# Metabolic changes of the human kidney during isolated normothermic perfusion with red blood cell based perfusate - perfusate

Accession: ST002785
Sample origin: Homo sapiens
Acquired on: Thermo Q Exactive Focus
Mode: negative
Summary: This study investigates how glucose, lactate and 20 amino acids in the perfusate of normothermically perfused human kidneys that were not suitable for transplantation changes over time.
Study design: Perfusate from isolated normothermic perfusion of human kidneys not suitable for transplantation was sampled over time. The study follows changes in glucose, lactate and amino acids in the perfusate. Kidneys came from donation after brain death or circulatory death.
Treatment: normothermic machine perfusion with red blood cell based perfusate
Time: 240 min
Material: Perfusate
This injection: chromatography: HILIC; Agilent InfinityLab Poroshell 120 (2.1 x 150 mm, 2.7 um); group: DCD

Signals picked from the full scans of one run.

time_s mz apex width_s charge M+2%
569 225.051 4.3e4 15 - -
569 266.047 3.3e4 10 - -
569 148.040 3.0e4 15 - -
570 384.125 3.2e4 7 - -
571 117.075 1.7e5 18 - -
571 131.037 1.1e5 16 - -
572 208.985 1.3e5 11 - -
572 198.074 1.1e5 17 - -
572 135.030 4.0e4 8 - -
572 284.051 3.5e4 15 - -
572 119.000 4.3e4 6 - -
573 140.986 9.3e4 4 - -
573 91.003 5.3e4 46 - -
575 119.070 4.3e4 6 - -
575 180.030 3.9e4 20 - -
576 220.971 7.2e4 87 - -
577 135.030 6.3e4 5 - -
577 96.986 4.6e4 2 - -
577 129.038 3.0e4 50 - -
579 210.044 4.0e4 13 - -
580 115.059 9.1e4 13 - -
580 173.957 4.3e4 73 - -
580 332.084 2.2e5 100 - -
580 196.059 9.5e4 13 - -
580 140.986 9.3e4 7 - -
580 225.015 5.1e4 23 - -
581 154.048 2.9e4 7 - -
581 128.004 2.8e4 49 - -
582 140.986 8.8e4 4 - -
583 287.081 7.3e4 4 - -
583 199.033 3.0e4 11 - -
584 135.030 1.1e5 7 - -
584 222.968 3.2e4 86 - -
585 158.989 3.6e4 57 - -
585 142.975 3.0e4 46 - -
585 171.077 3.4e4 13 - -
586 135.030 1.4e5 2 - -
587 346.992 2.4e5 15 - -
587 173.056 1.0e5 12 - -
589 332.047 3.8e4 43 - -
589 140.971 3.4e4 23 - -
589 101.981 4.9e4 31 - -
590 287.081 7.1e4 5 - -
590 116.035 7.1e4 86 - -
590 224.096 6.6e4 135 - -
590 213.013 5.3e4 25 - -
591 140.986 8.2e4 8 - -
591 143.991 4.6e4 41 - -
592 232.979 7.4e4 86 - -
592 135.030 2.3e5 6 - -
592 96.986 4.9e4 55 - -
594 144.975 4.0e4 34 - -
594 223.020 1.7e5 35 1 -
594 157.976 4.6e4 115 - -
594 119.000 4.6e4 2 - -
594 140.972 3.5e4 2 - -
595 135.030 2.5e5 2 - -
595 120.012 4.2e4 26 - -
595 154.947 4.9e4 70 - -
595 119.070 4.2e4 10 - -
595 141.063 3.2e4 10 - -
596 105.019 2.0e5 47 - -
597 450.085 5.3e4 46 - -
597 118.999 4.2e4 5 - -
598 246.981 2.9e4 23 - -
599 102.056 4.0e4 14 - -
599 217.003 1.2e5 55 - -
599 141.061 3.4e4 7 - -
600 204.970 3.3e4 23 - -
600 220.007 3.2e4 24 - -
601 235.973 2.3e5 62 - -
601 428.102 1.5e5 85 1 -
601 181.009 9.3e4 67 - -
602 149.045 1.0e5 20 - -
602 392.042 3.3e4 56 - -
602 140.972 3.1e4 15 - -
603 105.019 2.0e5 3 - -
603 187.072 1.4e5 47 - -
603 119.070 4.3e4 7 - -
603 236.971 1.3e5 62 - -
604 145.098 1.4e5 147 - -
604 368.081 1.7e5 111 - -
607 105.019 1.8e5 3 - -
607 122.024 3.2e4 27 - -
609 122.033 2.8e4 5 - -
610 239.077 1.2e5 22 1 -
610 201.025 6.2e4 50 - -
611 105.019 2.0e5 4 - -
611 123.989 6.9e4 154 - -
611 119.000 4.8e4 7 - -
611 125.900 3.2e4 3 - -
615 119.070 4.0e4 9 - -
615 119.001 3.9e4 6 - -
616 171.066 1.7e5 33 - -
618 90.047 6.0e4 3 - -
618 119.069 4.7e4 12 - -
618 122.033 4.3e4 8 - -
618 158.046 1.5e5 35 - -
620 248.989 3.1e4 67 - -
620 154.965 2.3e5 12 - -
620 308.060 5.9e4 64 - -
620 208.934 3.8e4 84 - -
621 370.060 9.0e4 61 - -
621 249.986 3.2e4 65 - -
621 179.056 2.4e5 39 1 -
621 122.032 4.7e4 4 - -
623 122.032 5.0e4 1 - -
623 127.076 3.6e4 30 - -
624 105.019 2.1e5 46 - -
624 187.965 1.0e5 15 - -
624 201.113 4.7e4 16 - -
624 125.900 3.2e4 6 - -
624 298.114 3.1e4 19 - -
624 89.037 3.0e4 12 - -
624 72.993 2.9e4 37 - -
624 174.012 1.9e5 26 1 -
624 147.066 1.1e5 96 - -
624 116.921 5.2e4 16 - -
624 157.970 4.2e4 19 - -
625 158.046 1.8e5 20 1 -
625 130.051 8.3e4 13 - -
625 100.933 3.4e4 16 - -
625 132.923 9.0e4 16 - -
626 184.028 1.3e5 12 - -
626 122.032 4.4e4 3 - -
626 177.077 3.8e4 38 - -
626 204.032 3.0e4 11 - -
626 186.077 1.3e5 43 - -
626 160.061 8.3e4 96 - -
626 244.055 4.7e4 16 - -
626 202.033 4.5e4 14 - -
626 364.019 4.2e4 10 - -
626 172.061 3.8e4 60 - -
626 264.001 3.7e4 17 - -
627 157.050 1.8e5 57 - -
627 375.126 1.6e5 13 1 -
627 128.033 3.7e4 11 - -
628 72.009 3.9e4 13 - -
628 155.976 3.3e4 12 - -
628 122.033 4.9e4 3 - -
628 200.054 1.4e5 13 - -
628 187.038 3.2e4 12 - -
628 126.019 3.0e4 20 - -
629 304.052 2.2e5 16 - -
629 217.976 6.0e4 13 - -
629 378.136 3.8e4 13 - -
629 300.130 3.5e4 14 - -
629 259.091 2.1e5 11 - -
629 286.042 5.3e4 14 - -
629 160.081 5.2e4 17 - -
630 144.030 6.2e4 42 - -
630 405.136 8.9e4 14 - -
630 304.078 8.3e4 131 1 -
630 404.104 4.5e4 47 - -
630 181.014 3.2e4 12 - -
630 91.031 2.9e4 3 - -
630 214.039 8.9e4 15 - -
630 308.098 4.5e4 17 - -
631 292.016 1.2e5 14 - -
633 91.031 3.1e4 3 - -
633 119.001 4.8e4 4 - -
633 122.032 4.3e4 2 - -
634 271.102 7.9e4 8 - -
634 96.986 4.1e4 3 - -
634 217.108 3.4e4 29 - -
635 125.900 3.0e4 10 - -
635 215.039 9.1e4 11 - -
635 283.113 4.1e4 6 - -
636 152.044 7.1e4 9 - -
636 212.065 5.9e4 8 - -
636 196.902 3.5e4 23 - -
637 417.148 8.8e4 10 1 -
638 96.986 4.3e4 3 - -
638 91.031 2.9e4 5 - -
639 153.032 3.0e4 22 - -
640 152.986 4.3e4 12 - -
641 555.153 8.1e4 54 - -
641 615.174 4.1e4 48 - -
641 142.996 6.8e4 110 - -
641 122.032 4.5e4 3 - -
641 231.087 3.6e4 26 - -
641 235.953 1.3e5 44 - -
641 98.972 7.9e4 26 - -
641 143.035 7.8e4 26 - -
641 96.986 4.4e4 14 - -
641 157.014 3.2e4 32 - -
642 132.030 3.9e4 66 - -
642 413.170 2.9e4 18 - -
642 91.031 2.8e4 4 - -
643 142.979 5.7e4 42 - -
643 143.915 4.3e4 54 - -
643 245.075 3.0e4 9 - -
643 106.042 4.2e4 3 - -
643 353.148 2.9e4 15 - -
644 203.056 1.2e5 13 - -
644 233.103 3.9e4 19 - -
644 189.013 1.0e5 9 - -
644 152.035 3.4e4 2 - -
644 416.144 5.2e4 14 - -
644 436.059 2.8e4 37 - -
645 188.101 5.4e4 12 - -
645 185.082 3.2e4 41 - -
645 230.039 1.3e5 8 - -
645 158.046 1.3e5 14 - -
645 122.032 4.5e4 1 - -
645 201.077 4.3e4 14 - -
645 119.070 4.2e4 5 - -
645 188.112 3.3e4 13 - -
646 216.023 8.3e4 8 - -
646 319.026 6.1e4 8 - -
646 317.047 3.9e4 8 - -
646 272.026 3.4e4 7 - -
646 290.037 1.2e5 9 1 -
646 272.086 9.0e4 7 1 -
646 173.045 8.6e4 26 - -
646 278.000 8.5e4 8 - -
646 331.063 7.6e4 8 - -
646 144.027 5.1e4 11 - -
646 217.071 3.5e4 20 - -
646 215.092 3.0e4 31 - -
646 231.059 9.7e4 6 - -
646 313.112 4.3e4 6 - -
646 299.097 4.1e4 5 - -
646 401.129 3.6e4 29 - -
646 125.900 3.0e4 4 - -
647 74.025 1.7e5 13 - -
647 200.023 5.4e4 9 - -
647 263.113 4.8e4 16 - -
647 237.949 3.8e4 23 - -
647 159.030 6.9e4 13 - -
647 187.024 5.2e4 28 - -
647 250.104 5.0e4 10 - -
647 173.093 4.9e4 32 - -
647 258.071 4.6e4 6 - -
647 203.092 4.4e4 17 - -
647 245.064 3.0e4 17 - -
647 189.077 7.7e4 13 - -
647 227.065 5.8e4 13 - -
647 182.068 4.2e4 51 - -
647 305.011 3.2e4 6 - -
648 127.051 1.9e5 11 1 -
648 107.045 8.0e4 11 - -
648 219.087 4.3e4 12 - -
648 418.131 4.1e4 12 - -
648 291.131 3.4e4 5 - -
648 165.040 1.5e5 23 - -
648 208.057 7.8e4 6 - -
648 152.033 7.7e4 6 - -
648 148.072 5.1e4 11 - -
648 122.033 4.6e4 5 - -
648 148.024 4.5e4 8 - -
649 114.019 6.3e4 16 - -
649 159.970 5.5e4 6 - -
649 281.027 4.9e4 6 - -
649 228.015 3.2e4 8 - -
649 230.067 3.0e4 10 - -
649 167.043 6.1e4 10 - -
649 292.115 5.9e4 6 - -
649 146.059 4.2e4 12 - -
649 144.030 4.1e4 12 - -
649 141.960 3.4e4 6 - -
649 249.098 3.2e4 12 - -
649 132.030 1.3e5 7 - -
649 138.970 1.3e5 6 - -
649 106.042 1.0e5 13 - -
649 202.012 8.7e4 4 - -
649 234.044 7.9e4 5 - -
649 218.067 7.2e4 5 - -
649 244.987 6.5e4 6 - -
649 202.072 5.8e4 5 - -
649 272.062 5.6e4 100 - -
649 157.986 4.6e4 4 - -
649 161.913 4.2e4 4 - -
649 289.104 3.8e4 5 - -
649 237.894 3.6e4 4 - -
649 170.046 2.9e4 7 - -
650 432.148 9.3e4 9 1 -
650 203.960 8.3e4 7 - -
650 284.919 4.6e4 22 - -
650 200.997 4.6e4 6 - -
650 196.903 4.4e4 6 - -
650 221.066 4.1e4 23 - -
650 200.033 3.7e4 5 - -
650 241.059 3.7e4 6 - -
650 112.040 2.9e4 17 - -
650 235.896 2.9e4 3 - -
650 205.035 1.6e5 10 1 -
650 175.024 1.2e5 11 - -
650 160.025 1.1e5 10 - -
650 189.040 7.6e4 17 - -
650 161.009 6.0e4 11 - -
650 140.986 5.1e4 44 - -
650 195.915 4.1e4 5 - -
650 190.018 3.9e4 8 - -
650 216.994 3.8e4 4 - -
650 222.947 3.2e4 5 - -
650 245.078 3.1e4 4 - -
650 240.000 2.0e5 6 - -
650 238.942 1.4e5 5 - -
650 232.046 1.2e5 13 - -
650 186.038 1.1e5 13 - -
650 113.036 8.5e4 15 - -
650 172.968 7.4e4 6 - -
650 202.945 3.6e4 10 - -
650 272.883 3.5e4 6 - -
650 195.992 3.1e4 8 - -
650 125.900 2.8e4 4 - -
651 195.906 2.0e5 16 - -
651 174.040 1.6e5 7 - -
651 274.824 7.4e4 5 - -
651 192.911 6.7e4 7 - -
651 245.971 3.3e4 5 - -
651 196.054 2.9e4 10 - -
651 158.009 5.0e4 13 - -
651 250.039 3.6e4 5 - -
651 272.826 6.7e4 6 - -
651 257.016 5.0e4 4 - -
651 276.988 4.2e4 5 - -
651 204.051 3.4e4 7 - -
651 343.995 3.1e4 6 - -
651 299.024 3.1e4 6 - -
652 272.893 7.1e4 4 - -
652 186.986 4.8e4 8 - -
652 223.046 4.8e4 5 - -
652 125.900 2.9e4 9 - -
652 216.853 1.4e5 18 - -
652 453.101 6.6e4 6 - -
652 460.081 6.2e4 5 - -
652 470.132 3.7e4 4 - -
652 91.031 2.9e4 11 - -
653 461.077 2.3e5 6 1 -
653 391.121 2.0e5 11 1 -
653 191.019 1.2e5 19 - -
653 182.997 1.2e5 16 - -
653 168.980 7.1e4 59 - -
653 207.015 5.3e4 7 - -
653 217.854 3.6e4 20 - -
653 228.876 3.0e4 6 - -
653 551.091 9.1e4 5 1 -
653 531.011 3.9e4 7 - -
653 122.032 3.0e4 2 - -
654 288.083 4.6e4 45 - -
655 220.119 1.4e5 10 - -
655 96.986 3.6e4 6 - -
655 146.082 3.0e4 12 - -
655 164.038 2.9e4 19 - -
655 173.072 5.4e4 13 - -
655 119.000 5.1e4 12 - -
655 96.960 1.8e5 2 - -
656 130.022 1.6e5 12 - -
656 369.982 1.9e5 11 - -
656 140.986 4.3e4 2 - -
657 635.086 1.3e5 12 - -
657 119.070 4.5e4 9 - -
658 458.031 4.7e4 11 - -
658 452.045 4.4e4 10 - -
659 173.499 2.0e5 10 - -
659 634.088 1.3e5 10 - -
659 174.994 1.1e5 11 - -
659 360.110 4.6e4 17 - -
659 457.029 2.1e5 11 - -
659 368.984 1.6e5 10 - -
659 696.009 1.3e5 7 - -
659 706.110 1.2e5 8 1 17
659 697.007 1.1e5 8 1 29
659 715.212 1.0e5 11 1 -
659 705.112 9.9e4 8 - -
659 405.102 9.2e4 6 - -
659 636.084 9.0e4 10 1 -
659 471.048 8.5e4 7 - -
659 722.202 7.0e4 9 - -
659 370.979 6.5e4 9 - -
659 695.011 6.0e4 7 - -
659 385.095 5.8e4 13 - -
659 140.986 4.2e4 2 - -
659 173.082 1.9e5 13 - -
659 317.039 6.2e4 11 - -
660 75.008 3.3e4 7 - -
660 457.066 7.6e4 5 - -
660 457.076 7.0e4 5 - -
660 317.539 4.6e4 10 - -
660 194.927 1.1e5 3 - -
660 196.885 6.0e4 5 - -
660 119.069 5.7e4 10 - -
661 133.014 2.6e5 11 - -
661 156.087 1.5e5 8 - -
661 149.056 1.2e5 9 - -
661 202.035 9.2e4 10 - -
661 252.914 6.8e4 5 - -
661 379.085 4.9e4 17 - -
661 505.101 4.6e4 6 1 -
661 187.061 4.5e4 28 - -
661 125.900 3.1e4 10 - -
661 433.131 3.1e4 10 - -
661 155.078 1.4e5 9 - -
661 174.497 1.0e5 9 - -
661 282.962 4.6e4 10 - -
661 91.031 3.3e4 11 - -
661 164.513 1.7e5 1 - -
661 112.098 7.3e4 9 - -
